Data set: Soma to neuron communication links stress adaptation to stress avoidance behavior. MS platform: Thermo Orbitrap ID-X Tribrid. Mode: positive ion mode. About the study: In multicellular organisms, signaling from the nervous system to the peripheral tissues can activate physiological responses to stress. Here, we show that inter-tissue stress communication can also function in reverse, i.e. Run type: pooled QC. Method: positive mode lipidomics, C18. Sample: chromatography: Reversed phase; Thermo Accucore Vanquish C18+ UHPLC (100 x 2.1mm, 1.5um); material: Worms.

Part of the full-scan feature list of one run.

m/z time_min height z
774.6606 19.56 9.4e5 1
413.2661 19.56 5.4e5 -
813.6795 19.58 6.4e5 -
698.6293 19.58 4.0e5 -
753.6000 19.58 2.7e5 -
943.8152 19.58 2.6e5 -
893.6625 19.58 2.5e5 -
904.7961 19.61 1.1e6 1
806.7232 19.61 8.1e5 1
650.6447 19.61 7.3e5 -
741.6004 19.61 5.3e5 1
720.7229 19.61 4.9e5 -
879.7841 19.61 3.8e5 -
919.6783 19.61 2.6e5 -
944.7634 19.61 1.6e5 -
800.6761 19.63 1.6e6 1
752.6765 19.63 1.2e6 1
726.6760 19.63 1.2e6 -
718.6710 19.63 1.1e6 1
760.7179 19.63 7.1e5 1
888.7646 19.63 6.1e5 1
794.7233 19.63 4.6e5 1
731.6656 19.63 3.6e5 -
729.6004 19.63 3.2e5 -
852.7650 19.63 2.1e5 1
684.6136 19.66 2.1e5 -
968.7692 19.68 1.4e6 1
996.7989 19.68 6.9e5 1
945.6943 19.68 4.7e5 -
946.8073 19.68 2.3e5 1
1083.9041 19.68 2.1e5 -
760.7538 19.71 1.3e6 1
717.6866 19.71 9.6e5 -
659.6336 19.71 7.2e5 -
681.6153 19.71 5.4e5 -
858.6944 19.71 4.9e5 1
626.6082 19.71 4.6e5 -
696.6863 19.71 3.3e5 -
654.6398 19.71 3.2e5 -
926.7804 19.71 3.0e5 -
274.2740 19.71 2.1e5 -
832.7387 19.74 1.0e6 1
678.6765 19.74 6.5e5 1
930.7535 19.76 1.7e6 1
902.7800 19.76 1.0e6 1
892.7962 19.76 9.8e5 1
767.6156 19.76 8.9e5 1
847.7578 19.76 4.2e5 -
970.8186 19.76 3.8e5 -
652.6240 19.76 3.0e5 1
809.4904 19.79 1.2e6 -
666.6760 19.79 7.7e5 1
876.7647 19.79 6.5e5 1
907.6782 19.79 6.4e5 1
712.6451 19.79 4.8e5 1
866.7800 19.79 3.5e5 1
1022.8142 19.79 1.9e5 1
838.6915 19.81 1.6e6 1
864.7073 19.81 1.4e6 1
716.6550 19.81 1.4e6 1
1010.8145 19.81 1.1e6 1
1016.8039 19.81 6.5e5 1
744.6865 19.81 4.1e5 1
942.8119 19.81 3.9e5 -
786.7334 19.81 3.4e5 1
994.7855 19.81 2.9e5 1
1097.9194 19.81 2.2e5 1
954.8126 19.81 1.9e5 -
706.6709 19.84 9.2e5 1
748.7175 19.84 8.9e5 1
984.7987 19.84 7.0e5 1
878.7799 19.84 6.7e5 -
702.6758 19.84 6.6e5 1
661.6130 19.84 4.4e5 -
719.6657 19.84 3.9e5 -
762.7327 19.84 3.8e5 -
772.7538 19.84 3.4e5 1
710.7023 19.84 2.6e5 -
683.5947 19.84 2.6e5 -
730.7073 19.84 2.4e5 -
934.8065 19.84 2.0e5 -
793.6314 19.84 1.8e5 -
1071.9039 19.84 1.6e5 -
755.6156 19.86 8.3e5 1
460.3633 19.86 4.4e5 -
940.7962 19.86 2.8e5 1
948.8216 19.86 1.5e5 -
820.7389 19.89 1.4e6 1
280.1624 19.89 1.5e5 -
846.7543 19.91 1.4e6 -
781.6315 19.91 8.2e5 1
806.7149 19.91 5.2e5 -
880.7956 19.91 4.5e5 1
956.8276 19.91 3.7e5 1
921.6937 19.91 2.7e5 1
1018.8167 19.91 2.1e5 -
918.8116 19.94 1.6e6 1
890.7804 19.94 9.2e5 1
946.8430 19.94 4.7e5 1
704.6552 19.94 2.3e5 1
836.7333 19.94 2.3e5 1
857.6626 19.94 1.9e5 -
488.3946 19.94 1.7e5 -
736.7177 19.96 1.5e6 1
998.8153 19.96 1.1e6 1
954.7544 19.96 1.1e6 1
933.6936 19.96 9.0e5 1
649.6129 19.96 8.8e5 -
726.6609 19.96 7.4e5 -
750.7333 19.96 6.8e5 1
813.7524 19.96 6.6e5 -
464.3733 19.96 3.9e5 -
624.6283 19.96 3.7e5 -
873.7733 19.96 3.6e5 -
722.7017 19.96 2.6e5 -
1085.9194 19.96 2.2e5 1
770.7017 19.99 8.3e5 -
640.6237 19.99 4.6e5 -
710.7021 19.99 4.5e5 -
908.7606 19.99 3.2e5 -
948.7990 19.99 2.8e5 1
867.7825 19.99 2.4e5 -
809.7415 19.99 2.4e5 -
883.6784 19.99 2.2e5 1
807.6471 19.99 2.1e5 1
356.2432 19.99 1.5e5 -
834.7543 20.01 1.3e6 1
692.6916 20.01 1.1e6 1
647.6337 20.01 1.1e6 1
794.7138 20.01 5.7e5 -
769.6312 20.01 5.3e5 1
706.6894 20.01 1.7e5 -
733.6815 20.04 1.7e6 -
690.6757 20.04 1.1e6 1
760.7538 20.04 3.9e5 1
695.6649 20.04 3.5e5 -
845.6620 20.04 2.8e5 -
718.7062 20.04 2.6e5 -
924.7655 20.04 2.0e5 -
906.8115 20.07 1.5e6 1
932.8270 20.07 1.2e6 1
947.7096 20.07 7.1e5 -
944.8266 20.07 5.7e5 1
935.8459 20.07 4.4e5 -
960.8584 20.07 4.4e5 1
850.7489 20.07 3.0e5 1
972.8583 20.07 2.4e5 1
460.2905 20.07 2.3e5 -
886.7491 20.07 2.3e5 1
432.3319 20.07 2.3e5 -
385.3463 20.07 2.2e5 -
416.2642 20.07 2.0e5 -
916.7959 20.09 1.0e6 1
1024.8297 20.09 7.6e5 1
781.6314 20.09 6.2e5 -
983.7819 20.09 5.1e5 -
1013.8351 20.09 5.0e5 -
1026.8442 20.09 4.5e5 -
1111.9349 20.09 2.7e5 -
434.3111 20.09 2.5e5 -
986.8734 20.09 2.0e5 1
404.3006 20.09 1.8e5 -
968.7700 20.12 1.5e6 1
726.6604 20.12 7.0e5 1
746.7020 20.12 6.0e5 1
974.8170 20.12 4.6e5 1
909.6936 20.12 3.8e5 1
896.7593 20.12 3.7e5 -
402.2850 20.12 3.7e5 -
871.6779 20.12 2.6e5 1
986.8152 20.12 2.5e5 -
393.2908 20.12 2.3e5 -
996.8005 20.12 2.1e5 1
897.6934 20.12 2.0e5 -
719.7025 20.14 1.8e6 -
654.6395 20.14 1.0e6 -
666.6395 20.14 9.2e5 -
822.7546 20.14 9.1e5 1
637.6127 20.14 8.1e5 -
788.7490 20.14 7.5e5 1
724.7177 20.14 7.2e5 1
781.7118 20.14 6.7e5 -
802.7642 20.14 4.1e5 -
751.5616 20.14 4.0e5 -
955.8148 20.14 2.4e5 -
929.7991 20.14 2.2e5 -
943.8144 20.14 2.0e5 -
938.7803 20.14 1.8e5 1
834.7180 20.14 1.6e5 -
920.8266 20.17 9.4e5 1
994.8188 20.17 7.4e5 1
722.7381 20.17 4.9e5 -
988.8321 20.17 4.4e5 1
859.6784 20.17 3.2e5 1
833.6625 20.17 1.9e5 -
1095.9392 20.17 1.7e5 -
930.8107 20.19 7.9e5 1
894.8101 20.19 5.8e5 1
948.7911 20.19 4.5e5 -
884.7599 20.19 4.2e5 -
899.7893 20.19 3.4e5 -
948.8569 20.19 3.3e5 1
923.7094 20.19 3.0e5 1
958.8421 20.19 2.9e5 1
488.3581 20.19 1.7e5 -
1000.8880 20.19 1.6e5 -
788.7852 20.22 1.3e6 1
795.6471 20.22 1.2e6 1
732.7228 20.22 1.1e6 -
1012.8301 20.22 6.0e5 -
922.7726 20.22 3.2e5 -
730.7071 20.22 2.5e5 -
1099.9343 20.22 1.8e5 -
360.2744 20.22 1.5e5 -
392.2876 20.24 1.5e6 -
885.6937 20.24 4.4e5 -
1014.8473 20.24 3.5e5 1
1000.8312 20.24 3.2e5 1
810.7545 20.24 2.9e5 -
504.3530 20.24 2.8e5 -
912.7657 20.24 2.8e5 -
416.3007 20.24 2.5e5 -
936.7125 20.24 2.2e5 -
972.8010 20.27 8.8e5 1
982.8183 20.27 4.7e5 1
490.3374 20.27 3.1e5 -
821.6629 20.27 2.7e5 -
731.7100 20.27 2.1e5 -
342.2275 20.27 1.6e5 -
721.6813 20.29 1.2e6 1
736.7183 20.29 6.4e5 -
776.7492 20.29 6.0e5 1
685.6102 20.29 5.8e5 -
744.6865 20.29 5.1e5 -
783.6468 20.29 4.9e5 1
734.7018 20.29 3.4e5 -
666.6756 20.29 3.4e5 -
942.8121 20.29 2.6e5 -
430.3161 20.29 2.5e5 -
874.7502 20.29 1.9e5 -
439.3821 20.29 1.5e5 -
950.8170 20.32 1.1e6 1
970.7855 20.32 1.0e6 -
913.8045 20.32 8.6e5 -
809.6626 20.32 6.6e5 1
872.7587 20.32 5.7e5 -
736.7539 20.32 4.7e5 -
406.2798 20.32 4.4e5 -
847.6781 20.32 3.5e5 1
886.6971 20.32 2.6e5 -
974.8730 20.32 2.4e5 -
564.3741 20.32 1.8e5 -
659.5135 20.32 1.6e5 -
984.7999 20.35 1.6e6 1
764.5740 20.35 6.4e5 -
984.8340 20.35 4.0e5 1
926.7805 20.35 3.8e5 -
476.3217 20.35 3.3e5 -
894.8112 20.35 2.5e5 -
430.2797 20.35 2.5e5 -
474.3424 20.35 2.2e5 -
988.8885 20.35 2.0e5 1
465.3767 20.35 1.9e5 -
1028.8610 20.35 1.6e5 -
548.3428 20.35 1.6e5 -
372.2381 20.35 1.5e5 -
976.8324 20.37 1.5e6 1
911.7091 20.37 5.0e5 1
835.6779 20.37 2.3e5 -
492.3167 20.37 1.8e5 -
394.2798 20.37 1.6e5 -
836.7698 20.40 1.6e6 1
699.6258 20.40 1.0e6 -
934.8413 20.40 8.5e5 1
1010.8498 20.40 5.8e5 1
1470.3469 20.40 5.1e5 -
1443.3236 20.40 3.7e5 -
861.6938 20.40 2.3e5 1
400.2693 20.40 2.3e5 -
771.6469 20.40 2.1e5 -
449.2938 20.40 1.8e5 -
532.3480 20.40 1.8e5 -
1097.9555 20.42 8.1e5 1
1083.9394 20.42 7.5e5 1
873.6944 20.42 6.0e5 1
797.6623 20.42 4.9e5 1
733.7215 20.42 4.8e5 -
906.8106 20.42 3.8e5 1
962.8722 20.42 2.7e5 -
344.2431 20.42 2.4e5 -
688.5201 20.42 1.9e5 -
490.3010 20.42 1.6e5 -
675.6647 20.45 1.4e6 1
720.7211 20.45 1.3e6 1
990.8482 20.45 1.3e6 1
668.6551 20.45 1.2e6 1
961.8018 20.45 1.2e6 -
1004.8636 20.45 1.2e6 1
748.7176 20.45 1.1e6 -
901.8044 20.45 8.7e5 -
651.6283 20.45 5.9e5 -
718.7073 20.45 5.8e5 -
925.7255 20.45 3.8e5 -
458.3112 20.45 1.7e5 -
926.8163 20.47 1.7e6 1
1002.8477 20.47 4.8e5 1
920.8270 20.47 3.2e5 -
976.8881 20.47 2.4e5 -
527.4346 20.47 2.4e5 -
746.5629 20.47 2.0e5 -
284.2947 20.47 1.9e5 -
1002.9048 20.47 1.9e5 -
914.7801 20.47 1.7e5 -
998.8500 20.50 1.6e6 1
974.8167 20.50 9.5e5 1
1099.9712 20.50 7.4e5 1
1085.9542 20.50 5.8e5 1
746.7022 20.50 4.8e5 1
1016.8639 20.50 4.5e5 1
987.8209 20.50 4.0e5 -
888.7128 20.50 3.8e5 -
887.7090 20.50 3.6e5 -
1028.8644 20.50 3.2e5 -
488.3217 20.50 2.4e5 -
392.2279 20.50 2.2e5 -
734.7386 20.52 1.6e6 1
689.6802 20.52 1.5e6 -
912.7924 20.52 1.3e6 -
468.3894 20.52 4.5e5 -
849.6942 20.52 4.1e5 -
390.2850 20.52 3.0e5 -
508.3480 20.52 2.1e5 -
863.7520 20.52 2.0e5 -
494.4113 20.52 1.8e5 -
862.7489 20.52 1.6e5 -
352.2327 20.52 1.6e5 -
472.3271 20.52 1.5e5 -
752.7492 20.55 8.0e5 1
823.6788 20.55 7.1e5 1
899.7102 20.55 3.0e5 -
464.3217 20.55 2.5e5 -
424.3632 20.55 2.0e5 -
480.3166 20.55 1.7e5 -
716.5515 20.55 1.6e5 -
933.8300 20.57 3.1e5 -
520.3478 20.57 2.8e5 -
383.3308 20.57 2.5e5 -
448.3268 20.57 2.1e5 -
420.2955 20.57 2.1e5 -
263.2692 20.57 2.0e5 -
534.3636 20.57 1.7e5 -
666.6391 20.62 5.4e5 1
811.6791 20.62 4.3e5 1
913.7249 20.62 4.3e5 1
438.3788 20.62 4.2e5 -
875.7101 20.62 3.0e5 -
480.3956 20.62 2.7e5 -
990.9030 20.62 1.7e5 -
734.7016 20.65 1.2e6 1
749.7156 20.65 4.8e5 -
863.7086 20.65 3.3e5 -
838.6970 20.65 2.6e5 -
1004.8642 20.68 1.0e6 1
1018.8785 20.68 5.7e5 1
889.7247 20.68 2.3e5 -
386.2900 20.68 2.0e5 -
1006.8787 20.70 1.7e6 1
680.6552 20.70 8.7e5 1
825.6942 20.70 5.1e5 1
988.8310 20.70 3.2e5 -
750.7332 20.73 1.8e6 -
705.6753 20.73 1.5e6 -
824.7607 20.73 7.7e5 -
748.7171 20.73 6.5e5 -
852.7124 20.73 2.8e5 -
901.7242 20.73 2.7e5 -
720.7224 20.75 1.3e6 1
790.8005 20.75 1.0e6 1
804.8161 20.75 1.0e6 -
837.6928 20.75 5.1e5 -
832.8064 20.75 2.8e5 -
267.1590 20.78 1.5e5 -
1008.8928 20.80 1.1e6 -
851.7093 20.80 5.7e5 -
527.4348 20.80 2.3e5 -
867.8197 20.85 1.0e6 -
977.8344 20.85 3.8e5 -
962.8162 20.88 1.5e6 1
964.8317 20.88 1.3e6 1
1020.8949 20.88 1.2e6 1
839.7096 20.88 5.2e5 -
682.6708 20.88 4.1e5 -
589.5189 20.88 2.1e5 -
694.6703 20.90 7.7e5 -
549.4873 20.90 3.6e5 -
881.8359 20.93 1.5e6 1
736.7177 20.93 1.4e6 1
895.8504 20.93 1.4e6 -
806.7959 20.93 1.0e6 -
820.8104 20.93 8.8e5 -
